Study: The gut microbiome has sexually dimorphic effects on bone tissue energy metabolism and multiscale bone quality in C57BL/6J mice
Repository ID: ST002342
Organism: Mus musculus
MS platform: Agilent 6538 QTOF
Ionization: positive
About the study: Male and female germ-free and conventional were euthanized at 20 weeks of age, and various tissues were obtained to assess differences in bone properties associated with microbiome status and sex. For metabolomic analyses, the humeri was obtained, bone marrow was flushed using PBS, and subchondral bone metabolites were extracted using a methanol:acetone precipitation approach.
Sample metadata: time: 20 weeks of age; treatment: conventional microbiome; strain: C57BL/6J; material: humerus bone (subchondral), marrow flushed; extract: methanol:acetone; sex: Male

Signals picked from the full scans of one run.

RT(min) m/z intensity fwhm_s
8.04 128.948 2.4e3 8
8.04 159.965 2.1e3 112
8.04 170.087 1.7e3 16
8.04 124.202 1.4e3 19
8.06 292.869 2.0e3 27
8.06 126.997 1.6e3 15
8.06 124.338 1.1e3 11
8.09 120.964 6.5e3 132
8.09 248.893 3.2e3 140
8.09 160.943 2.4e3 29
8.11 498.938 5.6e3 8
8.11 110.970 1.9e3 60
8.11 157.891 1.5e3 7
8.13 110.956 2.7e3 11
8.13 120.903 2.1e3 8
8.13 112.898 1.6e3 11
8.15 194.932 1.9e3 8
8.15 131.955 1.6e3 12
8.15 1559.903 1.2e3 26
8.18 118.919 5.7e3 11
8.18 124.191 1.4e3 14
8.20 162.939 1.8e3 7
8.22 214.136 2.3e3 211
8.22 130.998 1.8e3 15
8.24 100.928 4.0e3 119
8.24 272.873 1.5e3 14
8.24 138.961 1.3e3 10
8.27 123.962 6.8e3 199
8.27 197.891 2.0e3 12
8.27 161.101 1.5e3 19
8.29 117.957 1.9e3 7
8.29 305.148 1.8e3 20
8.31 128.948 3.2e3 18
8.31 305.154 2.1e3 59
8.36 158.946 2.0e3 83
8.36 213.861 1.1e3 7
8.38 102.123 5.6e3 22
8.38 111.962 1.7e3 14
8.38 125.964 1.6e3 7
8.40 172.856 2.3e3 41
8.40 198.125 2.0e3 31
8.40 218.874 1.5e3 7
8.43 324.886 2.1e3 27
8.43 241.877 1.7e3 15
8.43 220.932 1.6e3 57
8.43 124.229 1.4e3 22
8.43 104.954 1.2e3 12
8.45 526.298 2.7e3 7
8.45 197.886 2.4e3 8
8.45 107.070 1.4e3 11
8.47 157.891 1.3e3 10
8.52 110.941 5.3e3 204
8.52 217.103 3.3e3 19
8.52 139.104 2.9e3 12
8.52 133.964 1.5e3 27
8.54 179.904 1.8e3 8
8.54 144.927 1.7e3 8
8.56 220.854 2.3e3 25
8.56 120.903 2.0e3 18
8.56 123.027 1.2e3 38
8.58 137.958 6.1e3 11
8.58 124.160 2.2e3 78
8.58 139.117 2.0e3 61
8.58 437.190 1.4e3 16
8.63 158.959 1.9e3 33
8.63 126.997 1.8e3 8
8.63 197.891 1.8e3 22
8.63 220.875 1.6e3 14
8.63 194.932 1.3e3 10
8.63 124.237 1.3e3 14
8.65 262.918 2.4e3 138
8.65 162.939 1.4e3 26
8.65 1559.908 1.1e3 14
8.68 128.948 3.2e3 15
8.68 131.959 2.0e3 71
8.70 120.907 2.4e3 31
8.70 144.923 2.3e3 16
8.70 241.877 1.5e3 22
8.72 130.998 1.6e3 8
8.72 122.141 1.3e3 12
8.72 102.007 9.9e2 10
8.74 108.957 6.2e3 214
8.74 128.960 2.7e3 10
8.74 182.958 1.5e3 11
8.74 243.936 1.1e3 12
8.79 557.299 7.2e3 8
8.79 555.650 3.1e3 7
8.79 112.939 1.3e3 25
8.81 305.154 2.1e3 10
8.81 132.899 1.4e3 23
8.83 139.100 2.2e3 20
8.83 272.873 1.3e3 15
8.86 217.103 4.3e3 8
8.86 113.939 3.5e3 15
8.86 413.261 1.9e3 74
8.88 137.962 5.4e3 113
8.88 161.977 1.6e3 20
8.90 130.954 1.2e3 7
8.90 124.256 1.2e3 7
8.93 161.101 1.5e3 8
8.93 324.886 1.4e3 65
8.95 571.976 7.4e3 7
8.97 570.322 3.3e3 5
8.97 111.965 1.3e3 34
8.99 111.940 4.8e3 69
8.99 137.102 4.7e3 11
8.99 128.948 2.8e3 53
8.99 178.884 2.0e3 22
9.02 172.856 1.9e3 27
9.04 213.886 1.9e3 29
9.04 124.175 1.5e3 87
9.06 139.104 2.5e3 25
9.08 113.935 3.0e3 41
9.08 100.939 2.5e3 15
9.08 126.089 1.8e3 48
9.08 200.852 1.4e3 37
9.08 301.134 1.3e3 10
9.11 584.999 1.9e3 7
9.11 124.202 1.3e3 22
9.13 586.649 7.3e3 5
9.15 243.936 1.6e3 37
9.15 148.093 1.4e3 14
9.15 193.923 1.2e3 10
9.18 231.900 3.4e3 11
9.18 134.891 1.5e3 10
9.18 1559.911 1.2e3 19
9.20 220.875 1.6e3 11
9.20 125.964 1.4e3 8
9.20 120.078 1.3e3 10
9.20 1221.972 1.1e3 26
9.22 124.237 1.2e3 19
9.24 160.947 1.5e3 31
9.24 162.939 1.4e3 22
9.24 242.905 1.2e3 14
9.27 258.107 4.1e3 10
9.27 280.084 3.3e3 11
9.27 241.877 2.3e3 18
9.27 124.229 1.3e3 8
9.29 601.329 4.7e3 8
9.29 121.086 2.5e3 53
9.29 600.008 1.4e3 7
9.29 318.871 1.2e3 29
9.29 121.964 1.2e3 14
9.29 114.088 1.1e3 11
9.31 175.118 1.5e3 60
9.33 128.960 2.8e3 27
9.33 213.881 2.3e3 23
9.33 139.104 2.2e3 40
9.33 149.935 1.4e3 27
9.33 122.141 1.1e3 14
9.36 217.097 3.7e3 52
9.36 126.997 2.0e3 12
9.36 123.054 2.0e3 59
9.36 305.154 1.7e3 12
9.36 110.970 1.6e3 26
9.36 109.073 1.4e3 7
9.38 139.100 2.8e3 16
9.38 256.902 2.2e3 90
9.38 132.899 2.0e3 59
9.38 232.886 1.3e3 30
9.38 102.007 9.0e2 12
9.42 1559.904 1.0e3 15
9.45 616.001 4.5e3 7
9.45 220.932 2.0e3 26
9.45 110.056 1.5e3 14
9.45 110.974 1.3e3 10
9.45 200.852 1.3e3 20
9.45 125.960 1.1e3 12
9.47 111.965 1.5e3 15
9.47 301.134 1.2e3 12
9.47 182.958 1.1e3 7
9.47 124.322 8.4e2 11
9.52 120.903 1.6e3 30
9.52 134.887 1.4e3 11
9.52 102.053 1.3e3 12
9.54 113.939 3.2e3 19
9.54 220.875 1.3e3 22
9.58 204.884 3.2e3 16
9.58 102.123 2.8e3 10
9.58 140.915 2.2e3 98
9.61 124.152 4.3e3 15
9.61 116.928 1.7e3 20
9.61 104.954 1.6e3 11
9.61 197.891 1.5e3 41
9.63 126.997 1.8e3 8
9.63 133.964 1.3e3 25
9.63 265.881 8.5e2 11
9.65 109.073 1.4e3 5
9.65 125.964 1.2e3 7
9.67 124.291 1.1e3 15
9.70 197.910 1.6e3 10
9.70 117.957 1.3e3 14
9.70 114.088 9.5e2 15
9.72 289.119 1.1e3 7
9.74 489.759 1.9e3 8
9.77 126.961 3.7e3 38
9.77 645.354 2.9e3 5
9.77 226.948 2.6e3 52
9.77 305.148 2.0e3 40
9.77 102.937 2.0e3 82
